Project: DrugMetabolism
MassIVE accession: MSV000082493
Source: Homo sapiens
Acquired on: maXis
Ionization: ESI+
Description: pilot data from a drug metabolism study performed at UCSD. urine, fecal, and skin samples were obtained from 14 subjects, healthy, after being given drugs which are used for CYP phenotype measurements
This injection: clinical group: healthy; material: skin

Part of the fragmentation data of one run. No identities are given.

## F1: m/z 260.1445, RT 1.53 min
# m/z, abundance
143.102, 114
171.084, 434
180.090, 999
181.086, 59
199.061, 69
217.077, 71
243.029, 46

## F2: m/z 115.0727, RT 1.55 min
# m/z, abundance
96.081, 409
97.062, 313
115.071, 999

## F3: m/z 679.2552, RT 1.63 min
# m/z, abundance
183.936, 45
337.106, 520
338.115, 103
365.138, 999
366.135, 230
507.458, 41

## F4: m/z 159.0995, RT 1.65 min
# m/z, abundance
97.061, 189
99.078, 53
116.973, 59
123.070, 71
124.944, 103
124.998, 192
127.031, 56
131.965, 50
135.944, 80
141.060, 77
141.088, 999
141.123, 100
141.157, 50
152.991, 100

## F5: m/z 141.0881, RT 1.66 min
# m/z, abundance
79.014, 59
84.075, 50
85.026, 52
85.059, 93
90.939, 50
97.061, 999
97.102, 93
118.045, 203
123.077, 43
125.092, 93
126.040, 63
128.042, 56
141.090, 638

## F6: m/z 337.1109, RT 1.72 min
# m/z, abundance
143.102, 59
181.051, 59
181.083, 999
183.102, 95
189.049, 80
192.070, 74
233.078, 53
235.082, 51
248.085, 61
270.030, 72
272.871, 51
277.073, 74
285.057, 53

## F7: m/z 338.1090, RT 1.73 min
# m/z, abundance
179.066, 45
181.082, 784
183.093, 75
338.108, 999

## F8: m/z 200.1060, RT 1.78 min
# m/z, abundance
89.937, 78
93.027, 68
97.059, 68
111.076, 84
125.086, 84
126.097, 120
128.948, 84
131.035, 101
139.070, 65
140.039, 191
141.053, 120
149.041, 110
155.051, 65
155.069, 227
157.981, 81
158.951, 101
160.973, 81
167.038, 84
176.012, 68
176.973, 84
198.094, 81
200.106, 999

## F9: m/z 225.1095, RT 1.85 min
# m/z, abundance
105.028, 66
116.066, 49
116.996, 45
119.033, 42
121.056, 52
121.960, 92
141.963, 63
145.057, 188
161.141, 80
169.083, 56
181.089, 139
183.068, 52
187.078, 49
190.168, 38
191.999, 61
192.061, 54
207.101, 113
219.081, 56
225.110, 999

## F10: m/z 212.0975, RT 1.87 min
# m/z, abundance
105.030, 299
106.034, 51
135.077, 58
139.038, 64
145.034, 73
149.058, 999
150.059, 113
151.140, 43
152.993, 55
153.050, 55
181.110, 64
191.247, 85
193.079, 53
193.120, 41
198.051, 43

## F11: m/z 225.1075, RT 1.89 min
# m/z, abundance
99.082, 74
113.046, 82
128.946, 58
139.055, 66
148.038, 71
149.057, 185
165.049, 90
166.058, 55
167.057, 79
172.939, 58
179.070, 53
180.017, 84
192.051, 61
194.052, 42
203.056, 116
207.102, 103
213.071, 87
225.110, 999

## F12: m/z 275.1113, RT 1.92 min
# m/z, abundance
127.074, 52
128.059, 39
145.064, 64
151.074, 52
165.050, 42
173.094, 47
173.958, 44
174.099, 62
182.034, 66
183.103, 44
200.985, 59
211.050, 52
211.078, 81
213.076, 69
231.095, 71
235.085, 64
243.134, 57
249.098, 74
267.868, 52
268.209, 39
275.109, 999

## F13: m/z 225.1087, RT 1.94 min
# m/z, abundance
85.023, 46
131.082, 48
139.077, 43
148.055, 46
149.061, 40
163.040, 42
165.091, 37
179.033, 34
181.053, 49
186.937, 33
191.008, 33
193.052, 73
197.095, 40
206.086, 31
207.104, 46
207.134, 37
208.143, 52
210.147, 57
216.068, 37
223.076, 49
223.097, 43
225.109, 999

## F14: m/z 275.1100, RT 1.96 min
# m/z, abundance
96.058, 39
97.023, 46
125.085, 83
127.041, 52
136.071, 52
147.047, 44
165.069, 41
179.070, 41
192.094, 41
201.028, 35
215.964, 41
217.106, 35
219.056, 37
221.079, 54
231.064, 51
234.103, 73
237.115, 42
254.203, 41
256.156, 41
259.115, 147
266.020, 44
275.109, 999

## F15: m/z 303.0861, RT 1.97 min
# m/z, abundance
123.040, 219
130.040, 83
131.067, 67
137.056, 110
147.036, 118
149.057, 67
151.037, 497
153.048, 107
165.049, 118
175.112, 102
181.044, 131
189.994, 69
195.095, 88
201.071, 195
218.082, 107
234.989, 72
244.163, 69
249.082, 88
261.063, 75
268.081, 72
269.149, 88
303.090, 999

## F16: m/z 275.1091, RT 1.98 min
# m/z, abundance
149.015, 49
193.082, 47
193.119, 40
195.092, 61
197.010, 42
202.136, 104
207.963, 47
211.938, 40
215.108, 97
218.096, 59
221.078, 40
228.120, 44
229.085, 40
232.095, 44
235.095, 91
241.107, 40
251.041, 46
256.118, 49
259.113, 46
261.938, 55
265.094, 51
275.110, 999

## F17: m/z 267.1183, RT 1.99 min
# m/z, abundance
84.074, 58
146.099, 50
167.031, 72
169.051, 50
173.051, 92
183.027, 70
191.070, 61
196.069, 109
197.008, 61
213.045, 61
221.087, 61
233.153, 89
248.061, 97
248.092, 64
250.138, 72
251.063, 72
267.119, 999

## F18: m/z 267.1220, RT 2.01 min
# m/z, abundance
95.068, 45
160.074, 48
166.072, 101
173.061, 85
181.020, 82
188.086, 98
204.098, 45
209.067, 74
209.114, 61
227.003, 56
228.996, 42
246.982, 42
248.056, 58
249.055, 61
250.110, 48
254.989, 72
264.328, 48
265.104, 93
267.121, 999

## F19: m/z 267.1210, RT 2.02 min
# m/z, abundance
105.026, 52
122.094, 42
123.042, 54
135.077, 44
143.088, 42
155.001, 48
155.047, 73
161.101, 41
172.978, 46
178.052, 66
183.055, 42
200.028, 48
207.098, 42
209.022, 48
216.970, 41
221.101, 46
226.890, 44
245.046, 41
248.095, 41
255.055, 39
256.055, 52
267.119, 999

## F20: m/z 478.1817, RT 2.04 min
# m/z, abundance
159.073, 94
175.058, 82
175.117, 119
176.102, 999
177.116, 113
191.032, 128
201.046, 88
209.051, 85
225.113, 107
233.155, 186
235.047, 161
241.034, 97
251.067, 88
267.123, 204
275.120, 131
276.082, 88
301.150, 85
303.095, 149
307.152, 100
401.484, 85
432.116, 94
460.123, 94

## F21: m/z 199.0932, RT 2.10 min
# m/z, abundance
99.040, 54
101.052, 28
115.071, 26
116.085, 28
123.044, 30
125.059, 30
125.096, 28
135.076, 25
137.096, 37
139.059, 26
149.056, 26
153.101, 48
154.081, 37
155.094, 38
161.093, 26
166.058, 26
181.085, 226
181.118, 37
182.086, 43
183.105, 115
187.067, 45
199.093, 999

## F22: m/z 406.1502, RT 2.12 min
# m/z, abundance
104.067, 126
151.037, 122
303.087, 999
304.090, 156

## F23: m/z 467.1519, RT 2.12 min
# m/z, abundance
139.037, 133
151.031, 58
209.081, 51
223.093, 239
225.108, 93
265.103, 189
265.146, 70
267.120, 353
267.151, 98
268.125, 117
268.156, 89
269.095, 103
269.136, 68
299.166, 51
313.075, 101
322.073, 63
366.202, 54
371.119, 65
424.729, 82
432.194, 59
445.159, 58
467.154, 999

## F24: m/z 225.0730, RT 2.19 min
# m/z, abundance
93.064, 93
99.042, 108
121.093, 108
125.103, 80
147.081, 105
151.104, 139
155.111, 99
167.069, 90
167.106, 235
182.117, 130
188.115, 80
189.129, 80
190.042, 164
195.100, 87
196.102, 84
207.102, 170
207.138, 121
208.144, 80
209.078, 114
219.052, 155
223.103, 102
225.076, 999

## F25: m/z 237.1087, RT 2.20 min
# m/z, abundance
119.081, 60
135.074, 102
139.049, 63
143.055, 63
156.060, 71
163.062, 88
166.040, 68
173.089, 102
177.139, 60
178.120, 80
179.070, 114
179.113, 108
193.085, 71
195.124, 71
196.047, 74
205.098, 77
207.075, 94
209.151, 74
213.118, 68
219.103, 77
220.093, 63
237.109, 999

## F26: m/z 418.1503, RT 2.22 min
# m/z, abundance
116.070, 44
151.035, 97
185.083, 51
233.082, 61
303.086, 999
304.095, 151

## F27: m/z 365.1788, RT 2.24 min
# m/z, abundance
153.050, 26
161.059, 26
171.099, 23
183.098, 25
184.074, 31
185.080, 369
186.078, 24
191.076, 27
237.028, 60
274.071, 25
285.080, 34
294.085, 45
301.055, 28
311.064, 24
313.062, 40
331.066, 26
347.129, 34
347.168, 260
348.172, 61
349.121, 26
363.161, 127
365.179, 999

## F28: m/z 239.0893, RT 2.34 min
# m/z, abundance
80.044, 51
99.001, 45
99.040, 49
105.031, 67
123.081, 49
125.094, 47
138.095, 45
144.085, 65
145.064, 47
153.051, 45
163.077, 98
165.096, 108
173.079, 53
183.102, 94
187.097, 78
193.142, 71
197.094, 76
205.127, 51
218.103, 55
220.052, 55
220.137, 51
239.090, 999

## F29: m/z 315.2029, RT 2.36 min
# m/z, abundance
105.031, 74
141.090, 135
149.058, 999
150.062, 60
151.038, 52
158.090, 79
175.115, 74
297.191, 63
313.158, 42
315.203, 863

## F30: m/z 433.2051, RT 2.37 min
# m/z, abundance
123.042, 33
151.036, 31
203.139, 23
215.138, 17
233.078, 17
303.086, 410
304.092, 99
431.247, 17
433.205, 999

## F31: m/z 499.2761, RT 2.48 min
# m/z, abundance
87.040, 90
89.057, 179
99.041, 143
111.041, 77
133.084, 346
137.058, 158
151.095, 82
155.069, 75
173.081, 87
177.109, 77
239.156, 87
243.125, 84
261.136, 132
265.143, 93
267.159, 100
271.094, 135
281.133, 154
283.152, 205
305.158, 115
455.259, 80
497.256, 437
499.274, 999

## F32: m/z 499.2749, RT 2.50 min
# m/z, abundance
87.041, 83
111.042, 87
133.082, 154
137.057, 237
151.037, 120
155.065, 92
173.081, 57
177.112, 107
181.055, 72
195.124, 63
243.105, 54
271.098, 409
272.099, 83
282.135, 57
283.152, 138
295.112, 56
297.168, 82
349.187, 61
393.227, 59
496.240, 69
497.238, 999
499.270, 350

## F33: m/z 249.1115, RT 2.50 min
# m/z, abundance
83.081, 224
121.098, 168
131.081, 187
156.057, 209
157.068, 150
157.086, 180
159.072, 142
170.074, 153
175.094, 741
177.128, 157
185.113, 224
193.092, 198
195.037, 138
204.067, 157
205.083, 209
206.093, 142
213.111, 999
214.114, 202
217.086, 165
227.107, 497
231.114, 393
233.078, 325

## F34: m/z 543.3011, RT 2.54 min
# m/z, abundance
89.056, 87
133.085, 132
283.152, 50
329.084, 59
541.189, 999
541.277, 87
543.302, 440

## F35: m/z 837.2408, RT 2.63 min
# m/z, abundance
156.010, 145
249.110, 85
267.120, 40
285.021, 999
286.020, 122
287.019, 397

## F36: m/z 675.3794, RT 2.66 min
# m/z, abundance
87.041, 78
89.056, 309
111.043, 58
131.069, 53
133.083, 315
134.085, 59
155.072, 149
173.076, 86
177.112, 105
181.049, 64
195.123, 66
221.140, 90
243.126, 48
287.148, 74
337.102, 63
349.179, 66
365.134, 165
366.141, 52
391.172, 48
569.308, 90
673.354, 335
675.379, 999

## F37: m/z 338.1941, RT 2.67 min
# m/z, abundance
83.046, 283
89.055, 999
99.040, 200
122.061, 404
132.075, 270
133.064, 233
133.085, 832
134.087, 295
144.075, 699
155.070, 250
166.090, 437
175.096, 295
177.108, 237
188.101, 387
197.105, 241
219.121, 404
251.077, 316
261.134, 316
262.133, 233
319.157, 237
329.188, 233
336.141, 308

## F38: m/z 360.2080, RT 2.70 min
# m/z, abundance
87.039, 159
89.057, 999
100.050, 93
111.040, 196
122.064, 165
129.070, 89
131.049, 107
133.084, 866
137.057, 93
143.069, 97
155.066, 116
162.065, 102
163.072, 156
166.088, 92
167.066, 127
175.095, 252
177.111, 269
195.120, 106
197.111, 90
241.140, 90
264.154, 94
287.132, 113

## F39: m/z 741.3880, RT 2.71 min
# m/z, abundance
721.417, 6
737.444, 8
738.422, 5
741.388, 999

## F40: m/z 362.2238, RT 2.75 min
# m/z, abundance
87.039, 93
89.056, 999
95.046, 93
102.064, 379
124.079, 384
131.069, 79
133.083, 811
137.055, 79
146.097, 248
153.083, 99
155.095, 497
163.074, 230
167.068, 82
167.082, 84
168.104, 122
177.111, 434
199.125, 104
207.097, 102
227.166, 81
307.156, 82
324.229, 81
360.200, 81

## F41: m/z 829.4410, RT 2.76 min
# m/z, abundance
249.108, 8
808.464, 10
825.312, 7
825.478, 9
826.493, 10
827.479, 5
829.439, 999

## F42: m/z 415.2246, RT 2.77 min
# m/z, abundance
83.044, 177
89.056, 999
133.085, 557
144.077, 305
155.068, 165
166.085, 165
167.073, 172
183.136, 172
186.086, 149
205.092, 163
208.095, 270
217.087, 238
230.112, 310
274.142, 256
305.162, 249
315.081, 156
349.183, 217
349.205, 186
392.189, 321
393.215, 345
413.217, 212
413.257, 172

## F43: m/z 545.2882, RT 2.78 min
# m/z, abundance
87.040, 24
89.056, 150
133.084, 99
177.107, 36
181.048, 35
195.123, 38
199.095, 39
239.149, 31
261.128, 21
287.149, 40
305.155, 23
307.155, 28
337.102, 60
343.103, 29
349.182, 30
445.219, 36
534.293, 55
534.792, 35
542.278, 249
542.780, 205
543.276, 77
545.286, 999

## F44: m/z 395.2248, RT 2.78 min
# m/z, abundance
87.041, 125
89.055, 634
133.084, 970
139.107, 127
144.074, 624
155.102, 193
166.089, 999
175.146, 122
176.111, 135
177.111, 237
181.046, 152
188.104, 233
209.121, 191
210.116, 149
211.095, 578
221.118, 152
221.136, 147
232.130, 193
263.084, 140
290.147, 152
379.221, 120
393.188, 747

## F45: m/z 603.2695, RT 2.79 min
# m/z, abundance
227.058, 45
245.070, 107
263.080, 152
415.164, 999
416.167, 211
433.177, 53

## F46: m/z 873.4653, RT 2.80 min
# m/z, abundance
165.103, 7
215.140, 9
221.139, 9
248.140, 17
249.150, 7
410.215, 8
433.149, 7
454.250, 7
467.229, 17
467.263, 8
499.196, 12
501.200, 12
542.281, 8
683.286, 10
789.959, 7
833.801, 7
850.922, 8
854.509, 9
869.519, 20
870.504, 18
871.430, 9
873.464, 999

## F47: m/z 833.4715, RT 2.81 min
# m/z, abundance
133.083, 8
167.100, 7
181.053, 10
313.090, 8
343.111, 9
353.196, 10
423.199, 11
431.170, 13
479.198, 8
483.189, 8
496.205, 9
498.686, 8
499.193, 21
500.193, 8
594.284, 9
829.440, 80
829.507, 14
830.437, 57
830.503, 15
831.237, 36
831.456, 16
833.470, 999

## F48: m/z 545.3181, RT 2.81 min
# m/z, abundance
87.039, 168
89.055, 788
111.044, 143
131.069, 184
133.084, 999
137.060, 197
155.066, 150
175.094, 170
177.111, 715
181.050, 159
195.118, 161
265.144, 231
283.177, 376
287.147, 240
305.137, 267
307.150, 811
331.176, 197
337.107, 311
353.195, 159
419.228, 155
542.269, 289
542.779, 226

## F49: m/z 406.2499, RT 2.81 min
# m/z, abundance
80.048, 171
89.055, 431
102.063, 147
111.069, 119
124.075, 117
131.070, 93
133.084, 999
146.090, 92
147.044, 65
155.096, 301
177.111, 281
199.127, 246
211.089, 61
221.139, 253
258.083, 130
263.072, 62
267.087, 200
272.157, 63
323.150, 68
326.143, 70
387.149, 76
391.217, 72

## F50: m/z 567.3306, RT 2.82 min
# m/z, abundance
87.040, 136
89.056, 635
133.084, 999
151.095, 98
155.067, 81
177.111, 286
195.122, 188
221.141, 87
239.147, 178
243.124, 138
265.140, 90
283.175, 83
287.147, 185
307.153, 225
323.144, 97
327.203, 222
375.202, 76
415.255, 79
556.303, 97
564.293, 307
564.793, 152
565.315, 140

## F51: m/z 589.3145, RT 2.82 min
# m/z, abundance
87.038, 14
89.057, 80
133.083, 84
177.109, 39
243.121, 15
261.132, 14
283.171, 17
291.123, 20
307.153, 114
308.157, 15
331.177, 14
393.210, 14
437.232, 14
481.258, 15
578.321, 61
578.824, 34
579.322, 16
586.302, 264
586.805, 153
587.302, 73
587.810, 26
589.312, 999

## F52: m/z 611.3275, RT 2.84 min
# m/z, abundance
89.056, 38
133.083, 73
177.112, 38
243.123, 12
261.133, 10
375.205, 11
393.209, 14
481.262, 13
578.321, 10
600.337, 91
600.838, 59
601.333, 21
608.317, 231
608.820, 155
609.324, 82
609.820, 29
611.326, 999

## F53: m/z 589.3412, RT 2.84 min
# m/z, abundance
87.041, 142
89.056, 668
111.040, 87
133.083, 999
137.056, 87
155.069, 85
177.111, 406
195.121, 134
199.093, 86
239.150, 103
243.122, 157
283.177, 156
287.150, 87
307.153, 641
327.202, 99
331.176, 140
349.171, 101
375.200, 116
578.321, 178
586.303, 475
586.805, 323
587.314, 137

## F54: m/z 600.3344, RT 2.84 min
# m/z, abundance
89.055, 999
133.084, 880
177.111, 330
185.080, 149
199.097, 113
209.080, 108
217.109, 174
243.125, 156
261.131, 233
283.149, 142
287.140, 131
305.158, 173
307.151, 117
331.177, 145
337.101, 158
349.186, 163
393.213, 389
437.234, 210
481.260, 283
589.859, 119
597.367, 115
600.338, 573

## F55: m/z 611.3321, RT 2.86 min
# m/z, abundance
87.040, 36
89.056, 190
133.083, 371
177.111, 150
195.121, 55
199.094, 47
221.135, 52
239.149, 57
243.121, 37
272.149, 42
283.176, 61
287.149, 52
331.178, 29
371.230, 39
375.204, 51
600.335, 64
600.833, 39
608.316, 204
608.820, 153
609.320, 79
609.821, 36
611.326, 999

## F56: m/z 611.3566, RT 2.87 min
# m/z, abundance
87.040, 93
89.055, 503
133.083, 999
134.089, 129
175.095, 109
177.113, 340
195.124, 106
199.094, 130
221.139, 88
239.149, 109
265.167, 117
283.177, 96
287.154, 100
327.203, 139
331.175, 103
351.182, 124
371.232, 113
507.285, 88
600.332, 95
608.318, 323
608.820, 270
609.325, 242

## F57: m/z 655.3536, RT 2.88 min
# m/z, abundance
89.056, 45
133.083, 55
177.112, 23
221.136, 11
261.131, 8
305.157, 10
331.174, 9
338.107, 9
371.229, 9
375.200, 11
437.235, 16
481.264, 13
525.287, 12
644.360, 87
644.863, 59
645.366, 31
652.343, 191
652.846, 151
653.251, 9
653.348, 74
653.849, 25
655.351, 999

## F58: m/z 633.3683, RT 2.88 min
# m/z, abundance
87.040, 126
89.056, 766
133.083, 999
134.090, 135
155.070, 101
175.097, 103
177.111, 439
181.051, 166
199.094, 98
239.151, 107
243.121, 100
283.174, 103
287.148, 122
327.204, 102
331.180, 110
371.229, 149
415.250, 128
459.281, 97
622.347, 151
630.329, 500
630.830, 426
631.333, 167

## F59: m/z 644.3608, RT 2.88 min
# m/z, abundance
87.040, 242
89.055, 953
111.041, 146
133.083, 943
134.090, 172
177.111, 642
261.133, 142
265.135, 137
305.158, 422
335.183, 136
349.185, 404
375.208, 147
393.209, 389
415.233, 160
437.239, 386
481.263, 414
525.293, 332
569.319, 256
600.332, 196
641.327, 133
641.826, 163
644.356, 999

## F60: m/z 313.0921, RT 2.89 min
# m/z, abundance
85.024, 90
105.028, 65
125.058, 83
127.111, 109
149.057, 999
149.093, 64
150.061, 106
151.035, 517
154.097, 68
165.127, 82
167.108, 79
169.052, 60
181.120, 79
185.083, 94
209.115, 167
210.122, 107
258.154, 63
293.179, 185
295.082, 131
296.171, 65
311.151, 106
311.196, 178

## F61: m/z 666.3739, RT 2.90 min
# m/z, abundance
89.056, 741
133.084, 999
177.110, 370
199.095, 202
221.137, 189
243.119, 142
287.149, 158
305.158, 214
325.197, 355
349.184, 329
351.180, 436
353.186, 140
367.206, 177
393.212, 190
437.235, 344
481.263, 356
482.266, 140
525.285, 253
655.384, 153
663.342, 158
664.397, 181
666.368, 839

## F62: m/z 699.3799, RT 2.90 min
# m/z, abundance
89.056, 78
133.083, 121
134.086, 18
177.109, 72
199.094, 20
221.136, 20
283.176, 19
287.147, 22
327.201, 20
349.187, 19
367.206, 21
419.226, 18
437.230, 19
666.873, 25
688.391, 68
688.886, 61
689.386, 27
696.369, 203
696.869, 176
697.371, 111
697.871, 47
699.378, 999

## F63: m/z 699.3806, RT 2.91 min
# m/z, abundance
89.055, 29
133.083, 64
134.086, 9
177.112, 30
221.137, 10
239.150, 11
283.177, 16
305.157, 14
349.185, 11
393.208, 13
419.229, 9
437.239, 13
481.266, 10
666.375, 12
688.385, 68
688.888, 56
689.386, 25
696.368, 163
696.874, 181
697.376, 82
697.880, 35
699.377, 999
